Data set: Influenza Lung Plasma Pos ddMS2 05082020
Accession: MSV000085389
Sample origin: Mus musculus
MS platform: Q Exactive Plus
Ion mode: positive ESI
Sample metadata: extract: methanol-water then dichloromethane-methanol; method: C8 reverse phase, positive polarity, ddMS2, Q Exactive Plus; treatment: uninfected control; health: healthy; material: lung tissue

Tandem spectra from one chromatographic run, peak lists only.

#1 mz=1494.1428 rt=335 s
104.1076	23
125.0003	207
184.0739	999
185.0772	27
734.5702	117
760.5846	123
1494.1497	196

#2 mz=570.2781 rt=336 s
67.0551	33
88.0401	60
91.0550	35
95.0863	25
98.9850	45
106.0506	32
124.9381	441
142.9486	125
385.2753	43
465.2363	999
483.2469	610
570.2789	299

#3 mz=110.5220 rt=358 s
56.9657	21
72.9380	40
77.9995	170
78.9995	56
87.0048	999
88.0049	966
90.9485	30
96.0100	106
97.0102	472
99.0143	44
106.0155	24

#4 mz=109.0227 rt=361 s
67.0550	82
70.9426	27
71.9409	33
74.9983	68
77.0019	164
81.0706	36
84.0036	22
86.0071	999
88.9530	23
89.0088	46
95.0123	97
98.0141	203
109.0230	88

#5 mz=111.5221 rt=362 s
56.9657	52
57.9357	22
60.0453	29
78.9996	49
79.0188	23
79.9971	35
88.0050	999
89.0026	594
97.0102	524
98.0079	311
100.0127	45
106.0155	22

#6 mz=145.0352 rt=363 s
62.9300	407
71.0500	28
78.9980	20
97.0084	32
99.0448	103
103.9562	122
121.9667	999
122.0198	340
127.0397	27
140.0306	26
145.0358	69

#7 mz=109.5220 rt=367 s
72.9378	35
77.9995	165
86.0072	25
87.0048	999
96.0100	117

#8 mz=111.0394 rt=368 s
56.9657	66
60.0453	35
78.9995	39
79.0187	22
87.0048	137
88.0049	999
97.0102	506
99.0141	28
106.0157	24

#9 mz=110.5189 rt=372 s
72.9379	40
77.9995	160
87.0048	999
88.0050	130
90.9484	26
96.0101	115
97.0103	75
99.0143	22

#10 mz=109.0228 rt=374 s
70.9426	29
74.9984	27
77.0019	158
86.0071	999
88.9530	23
95.0124	88
98.0141	59
109.0230	28

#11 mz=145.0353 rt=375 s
60.9874	26
62.9300	361
71.0501	24
78.9978	39
97.0083	47
99.0448	85
103.9562	113
104.0092	29
121.9667	999
122.0198	527
127.0395	27
140.0303	45
145.0358	56

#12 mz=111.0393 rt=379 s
56.9657	30
60.0454	23
77.9996	24
78.9995	40
87.0048	158
88.0049	999
97.0102	503
99.0143	23
106.0155	28

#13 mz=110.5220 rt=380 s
72.9379	49
77.9995	156
87.0047	999
88.0049	173
90.9484	28
96.0100	102
97.0102	81

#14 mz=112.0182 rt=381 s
70.9427	134
79.9973	45
88.0049	54
88.9531	43
89.0027	999
97.0104	41
98.0080	515
107.0130	29

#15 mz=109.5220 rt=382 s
72.9379	35
77.9996	152
86.0071	26
87.0048	999
90.9484	23
96.0101	104

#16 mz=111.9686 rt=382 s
70.9426	153
79.9972	45
88.0049	98
88.9531	45
89.0027	999
97.0103	41
98.0079	603
107.0131	41
111.9690	22

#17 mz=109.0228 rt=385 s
67.0551	37
70.9425	31
74.9984	42
77.0018	146
86.0071	999
88.9530	20
95.0123	101
98.0141	33

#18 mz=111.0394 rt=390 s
56.9657	34
60.0453	25
78.9996	39
87.0048	99
88.0049	999
97.0102	517
106.0155	27

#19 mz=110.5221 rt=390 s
72.9379	44
77.9995	133
87.0048	999
88.0049	230
90.9483	31
96.0100	91
97.0102	114

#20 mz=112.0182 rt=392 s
70.9426	235
79.9973	27
88.0049	44
88.9531	78
89.0027	999
97.0102	38
98.0079	565
107.0131	36

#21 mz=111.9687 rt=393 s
70.9426	223
79.9972	44
88.0050	71
88.9532	71
89.0027	999
97.0104	41
98.0079	589
107.0132	29
111.9690	35

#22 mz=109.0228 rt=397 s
67.0551	76
70.9426	29
74.9984	39
77.0019	124
81.0706	35
86.0071	999
88.9530	26
95.0124	106
98.0141	23

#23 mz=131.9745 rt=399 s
69.0709	37
71.0169	41
71.9302	33
72.9306	36
72.9379	75
78.9980	40
80.9936	48
86.0972	999
90.9040	374
97.0082	40
99.0040	320
104.0091	27
108.9142	33
113.9641	41
122.0198	631
125.9611	30

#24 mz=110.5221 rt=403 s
72.9379	45
77.9995	146
87.0048	999
88.0049	377
90.9483	30
96.0100	95
97.0102	174

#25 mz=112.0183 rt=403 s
70.9426	324
79.9973	39
88.0050	68
88.9531	111
89.0027	999
97.0103	36
98.0079	561
107.0131	33

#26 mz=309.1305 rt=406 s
59.9312	134
69.0709	61
72.9379	45
81.0706	49
85.0293	43
93.0703	43
105.0710	44
113.9644	91
141.9587	66
159.9695	75
193.2420	45
218.8686	65
257.8773	142
285.8718	83
301.8802	51
309.1312	999

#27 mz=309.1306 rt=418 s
55.0552	76
57.0710	55
59.9311	104
67.0549	52
70.8827	107
81.0707	88
83.0860	46
84.9605	61
85.0296	70
113.9640	92
115.0391	56
141.9589	80
159.9701	134
178.1015	50
193.8368	56
257.8765	79
264.8419	47
285.8713	100
302.1620	58
309.1311	999

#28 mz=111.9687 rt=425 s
56.9656	23
68.0503	25
70.9426	378
79.9974	32
84.0452	21
84.0816	33
88.0050	85
88.9531	170
89.0026	999
95.0247	28
97.0100	37
98.0079	614
107.0132	28
111.9688	51

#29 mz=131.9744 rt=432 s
69.0709	46
71.9300	24
72.9379	66
78.9978	49
80.9935	59
86.0607	44
86.0972	999
89.9406	47
90.0555	26
90.9040	565
90.9481	20
97.0082	56
99.0040	436
104.0090	31
107.9510	29
108.9143	53
108.9511	39
113.9640	30
114.0553	27
122.0198	817
125.9616	25

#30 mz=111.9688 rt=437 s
56.9658	22
68.0503	22
70.9426	287
77.0137	25
79.9973	35
84.0816	37
88.0049	93
88.9531	143
89.0026	999
95.0246	32
97.0102	51
98.0079	558
106.9636	26
107.0131	25
111.9690	45

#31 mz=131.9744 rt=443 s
60.9876	34
69.0709	35
72.9306	40
72.9381	37
78.9981	39
80.9937	34
86.0607	25
86.0971	999
90.9039	399
97.0083	73
99.0039	368
104.0091	36
107.9512	26
108.9145	52
122.0197	753

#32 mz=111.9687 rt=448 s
56.0505	21
56.9656	28
68.0503	27
70.9426	261
77.0137	35
79.9972	32
84.0452	21
84.0815	39
88.0049	82
88.9531	122
89.0027	999
95.0248	33
97.0101	44
98.0079	531
107.0130	36
111.9689	40
